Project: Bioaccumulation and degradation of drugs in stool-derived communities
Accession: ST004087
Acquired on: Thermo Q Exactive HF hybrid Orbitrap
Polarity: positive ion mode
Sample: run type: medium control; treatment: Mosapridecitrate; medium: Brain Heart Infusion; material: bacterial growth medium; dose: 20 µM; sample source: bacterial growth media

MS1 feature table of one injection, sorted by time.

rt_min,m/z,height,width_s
2.92,191.0664,5.8e5,2
2.92,388.1828,5.5e5,2
2.92,556.2985,5.3e5,2
2.92,470.2487,4.6e5,2
2.92,336.6914,4.6e5,2
2.92,229.0821,4.4e5,2
2.92,666.6624,4.0e5,2
2.92,305.1456,3.1e6,2
2.92,262.1036,2.3e6,2
2.92,250.0923,2.1e6,2
2.92,161.1286,1.8e6,3
2.92,231.0977,1.3e6,4
2.92,238.0922,1.2e6,2
2.92,381.7109,1.1e6,2
2.92,249.1453,9.7e5,2
2.92,292.1028,9.6e5,2
2.92,309.1293,8.8e5,2
2.92,555.2047,7.9e5,2
2.92,253.0854,7.3e5,2
2.92,264.1191,7.3e5,2
2.92,378.1508,7.2e5,2
2.92,344.2005,6.8e5,2
2.92,317.1456,5.0e5,3
2.92,265.1948,4.8e5,3
2.92,647.9978,4.2e5,2
2.92,324.1669,4.0e5,3
2.92,396.1617,3.5e5,2
2.93,276.1192,4.7e6,2
2.93,143.1054,3.7e6,2
2.93,253.1296,3.6e6,3
2.93,136.5896,3.0e6,2
2.93,303.2028,3.0e6,4
2.93,285.2035,2.5e6,2
2.93,646.3232,1.3e6,3
2.93,361.2081,1.0e6,4
2.93,313.1748,9.2e5,2
2.93,436.2405,8.0e5,2
2.93,435.1726,7.4e5,2
2.93,277.6561,5.9e5,2
2.93,590.2982,5.4e5,2
2.93,353.1556,5.3e5,2
2.93,390.9205,5.1e5,2
2.93,435.2409,5.1e5,3
2.93,389.1670,4.9e5,3
2.93,171.1128,4.2e5,2
2.94,272.1718,4.3e6,4
2.94,476.1991,3.8e6,2
2.94,364.0654,3.8e6,2
2.94,375.2238,3.5e6,4
2.94,234.1085,3.1e6,4
2.94,361.2197,1.5e6,2
2.94,589.3101,1.4e6,2
2.94,334.1799,1.1e6,2
2.94,251.1918,8.9e5,2
2.94,400.7187,7.8e5,2
2.94,481.1600,6.2e5,2
2.94,445.2771,4.8e5,3
2.94,460.2516,4.6e5,5
2.94,157.0744,3.4e6,2
2.94,446.2607,3.0e6,2
2.94,261.1193,1.5e6,2
2.94,695.6726,1.1e6,2
2.94,404.2504,1.0e6,4
2.94,95.0607,1.0e6,2
2.94,93.0451,1.0e6,2
2.94,193.0819,1.0e6,2
2.94,83.0608,9.9e5,2
2.94,265.2389,7.4e5,4
2.94,440.2381,6.8e5,2
2.94,533.2933,5.8e5,2
2.94,272.1898,5.5e5,3
2.94,111.0556,5.0e5,6
2.94,213.1347,3.8e5,2
2.94,597.3070,3.4e5,4
2.95,257.1973,2.0e6,2
2.95,336.1402,2.0e6,2
2.95,675.2838,1.6e6,2
2.95,322.7082,1.5e6,4
2.95,260.1718,1.4e6,2
2.95,675.3313,1.4e6,2
2.95,416.2619,1.4e6,2
2.95,400.2304,1.4e6,3
2.95,315.2028,1.2e6,4
2.95,414.2466,1.2e6,2
2.95,252.1344,1.1e6,2
2.95,582.8028,9.7e5,3
2.95,290.2074,8.1e5,3
2.95,181.1566,7.9e5,2
2.95,476.2713,6.1e5,5
2.95,207.6268,5.8e5,4
2.95,572.3394,5.3e5,3
2.95,114.1028,5.3e5,2
2.95,108.0559,5.0e5,4
2.96,158.0925,3.3e6,2
2.96,112.0872,1.3e6,3
2.96,175.7698,1.3e6,2
2.96,408.2341,7.3e5,6
2.96,275.1791,7.2e5,3
2.96,575.3070,6.7e5,3
2.96,388.2305,6.2e5,6
2.96,241.1295,6.1e5,2
2.96,329.1932,5.6e5,4
2.96,530.3033,4.5e5,2
2.96,342.1772,4.1e5,4
2.96,690.3661,3.6e5,4
2.96,98.0604,3.5e5,3
2.96,457.2770,3.2e6,2
2.96,263.0875,2.4e6,2
2.96,174.1349,1.2e6,2
2.96,315.7128,1.0e6,3
2.96,85.0764,7.6e5,3
2.96,258.1869,7.6e5,2
2.96,239.6478,6.2e5,3
2.96,734.8720,4.5e5,2
2.96,395.2040,4.4e5,4
2.97,138.1366,3.0e6,2
2.97,577.2466,2.6e6,2
2.97,372.2240,2.5e6,3
2.97,293.2184,2.5e6,2
2.97,317.1931,2.1e6,2
2.97,70.0656,1.6e6,4
2.97,360.2241,1.5e6,5
2.97,101.1076,1.3e6,2
2.97,112.0759,1.1e6,2
2.97,92.1313,1.0e6,2
2.97,102.0916,8.8e5,2
2.97,438.7364,8.6e5,3
2.97,582.3013,8.1e5,3
2.97,431.2611,8.0e5,4
2.97,111.0919,7.9e5,3
2.97,220.0928,7.0e5,3
2.97,146.1289,6.6e5,2
2.97,440.2140,3.9e5,2
2.97,430.2411,4.1e6,2
2.97,490.2149,3.3e6,2
2.97,396.2366,2.4e6,3
2.97,611.3044,1.3e6,2
2.97,191.0663,1.0e6,2
2.97,313.1869,9.8e5,3
2.97,147.6138,7.6e5,2
2.97,432.2445,7.6e5,8
2.97,146.6143,7.1e5,3
2.97,384.1877,6.8e5,2
2.97,301.1869,6.8e5,2
2.97,113.0712,6.2e5,4
2.97,408.7505,5.9e5,2
2.97,120.6073,5.8e5,2
2.97,97.0400,5.8e5,5
2.97,531.2894,5.2e5,4
2.97,475.2880,4.7e5,6
2.97,99.0920,4.1e5,3
2.98,257.2336,3.6e6,3
2.98,247.6580,3.2e6,4
2.98,289.1871,3.1e6,2
2.98,494.3087,2.5e6,3
2.98,533.2751,1.3e6,2
2.98,669.3513,9.9e5,3
2.98,411.2170,6.7e5,2
2.98,604.2956,6.5e5,2
2.98,517.2739,5.6e5,4
2.99,391.2012,2.1e6,2
2.99,257.1245,2.0e6,4
2.99,285.1195,1.6e6,2
2.99,657.3285,1.3e6,2
2.99,347.2041,1.2e6,2
2.99,558.3247,1.0e6,3
2.99,447.2564,1.0e6,4
2.99,402.2345,9.1e5,2
2.99,390.2348,6.4e5,2
2.99,633.3449,5.4e5,3
2.99,80.0499,4.8e5,8
2.99,425.2623,4.6e5,2
2.99,274.1872,3.6e5,2
2.99,321.1406,3.2e6,2
2.99,391.1459,2.3e6,2
2.99,662.8230,1.5e6,2
2.99,522.7642,1.4e6,2
2.99,260.0531,1.4e6,2
2.99,314.1460,9.9e5,2
2.99,534.2520,8.8e5,2
2.99,249.0718,8.6e5,2
2.99,257.1790,7.9e5,3
2.99,493.1779,7.2e5,2
2.99,477.7515,7.1e5,2
2.99,267.1565,6.2e5,2
2.99,64.0327,5.7e5,2
2.99,213.1345,5.0e5,3
2.99,318.1773,3.7e5,2
2.99,64.0884,3.4e5,2
3.00,347.1927,4.1e6,2
3.00,208.6527,4.1e6,3
3.00,213.0982,3.0e6,4
3.00,319.1977,2.5e6,2
3.00,318.1297,2.0e6,3
3.00,388.2919,1.7e6,4
3.00,219.1340,1.5e6,2
3.00,375.1988,1.4e6,2
3.00,416.2980,1.3e6,4
3.00,221.0769,1.3e6,2
3.00,578.7966,1.1e6,4
